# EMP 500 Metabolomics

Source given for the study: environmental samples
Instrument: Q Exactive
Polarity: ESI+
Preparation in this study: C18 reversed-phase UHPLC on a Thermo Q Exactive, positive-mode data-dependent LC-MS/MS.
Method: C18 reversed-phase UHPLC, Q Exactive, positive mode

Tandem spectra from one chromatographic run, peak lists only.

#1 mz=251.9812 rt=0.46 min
m/z 56.9642[0.507], 84.0795[0.056], 86.0951[0.341], 99.0426[0.043], 100.0743[0.118], 121.0646[0.059], 128.0706[0.041], 137.0461[0.032], 149.0595[0.038], 179.9965[0.094], 198.0072[0.265], 205.9747[0.038], 216.0181[0.119], 223.9863[0.817], 233.0838[0.032], 234.1490[0.041], 241.9971[1.000], 243.0000[0.035]

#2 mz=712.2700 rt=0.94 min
m/z 96.0445[0.053], 98.0603[0.035], 126.0549[0.185], 138.0550[1.000], 139.0585[0.036], 168.0657[0.411], 186.0756[0.067], 204.0866[0.076], 419.1654[0.102]

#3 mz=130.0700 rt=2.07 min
m/z 70.0654[0.036], 77.9989[0.064], 84.0808[0.128], 86.0063[0.031], 87.0041[1.000], 88.9525[0.057], 96.0093[0.119], 97.0076[0.035], 113.9636[0.293]

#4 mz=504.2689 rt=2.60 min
m/z 73.0287[0.040], 89.0597[0.058], 126.0915[0.037], 166.0862[0.053], 168.0657[0.069], 180.1018[0.688], 181.1052[0.033], 303.1696[0.177], 347.1602[1.000], 348.1640[0.107], 379.1898[0.033], 472.2407[0.042]

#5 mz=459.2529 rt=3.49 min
m/z 395.2556[1.000], 396.2590[0.148], 459.2538[0.846]

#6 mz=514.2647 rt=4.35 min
m/z 59.0607[0.368], 73.0284[0.036], 95.0855[0.033], 119.0852[0.036], 121.1014[0.031], 145.1014[0.042], 147.1169[0.035], 149.1333[0.036], 161.1326[0.048], 215.1792[0.052], 231.0284[0.037], 309.2546[0.219], 433.2227[1.000], 434.2249[0.163], 443.2063[0.057], 461.2181[0.251], 479.2275[0.041]

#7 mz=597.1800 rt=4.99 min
m/z 395.2558[1.000], 396.2586[0.120], 460.2072[0.588], 461.2095[0.100], 597.1792[0.079]

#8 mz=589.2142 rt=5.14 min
m/z 319.1544[0.132], 353.2463[0.041], 355.2622[0.069], 387.2352[1.000], 388.2396[0.112], 420.2158[0.296]

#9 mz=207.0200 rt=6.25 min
m/z 73.0650[0.047], 83.0606[0.132], 84.0445[0.037], 115.9641[0.367], 124.0870[0.207], 133.9747[0.133], 148.0868[0.153], 165.0770[0.035], 165.1136[1.000], 166.0977[0.160], 184.0016[0.057]

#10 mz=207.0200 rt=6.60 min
m/z 73.0649[0.051], 83.0604[0.151], 115.9640[0.526], 124.0870[0.271], 133.9746[0.171], 148.0869[0.156], 149.0710[0.082], 156.9906[0.045], 165.0766[0.066], 165.1134[1.000], 165.9910[0.057], 166.0978[0.137], 184.0013[0.098]

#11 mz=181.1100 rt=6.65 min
m/z 57.9352[0.051], 98.9613[0.073], 116.9718[1.000], 117.9809[0.038], 125.9724[0.033], 139.0976[0.041], 139.9878[0.660], 140.9959[0.102], 164.0820[0.123]

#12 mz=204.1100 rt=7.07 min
m/z 89.8971[0.050], 90.9766[0.383], 121.0163[0.085], 139.0265[0.096], 162.0426[1.000], 162.1030[0.233], 162.9064[0.224], 162.9978[0.130], 163.0982[0.117], 163.1227[0.074], 186.1027[0.117], 187.0964[0.089], 204.1133[0.692]

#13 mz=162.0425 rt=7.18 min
m/z 90.9767[0.229], 98.0003[0.048], 121.0161[1.000], 121.0758[0.123], 122.0711[0.145], 122.0837[0.098], 123.0789[0.039], 135.0917[0.050], 139.0266[0.933], 140.0817[0.040], 145.0760[0.035], 162.0426[0.978]

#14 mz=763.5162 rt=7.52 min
m/z 59.0608[0.378], 60.0448[0.101], 101.0709[1.000]

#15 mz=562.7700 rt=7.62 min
m/z 90.9766[1.000], 98.8543[0.037], 129.8594[0.037], 133.8351[0.033], 158.9641[0.625], 186.9735[0.035], 218.2593[0.042], 226.9517[0.250], 320.1676[0.038]

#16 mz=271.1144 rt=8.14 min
m/z 124.0870[0.039], 135.0026[0.211], 148.0870[0.027], 162.9978[0.042], 184.8889[0.022], 225.1097[0.021], 230.1401[0.150], 231.1238[0.021], 271.1148[1.000]
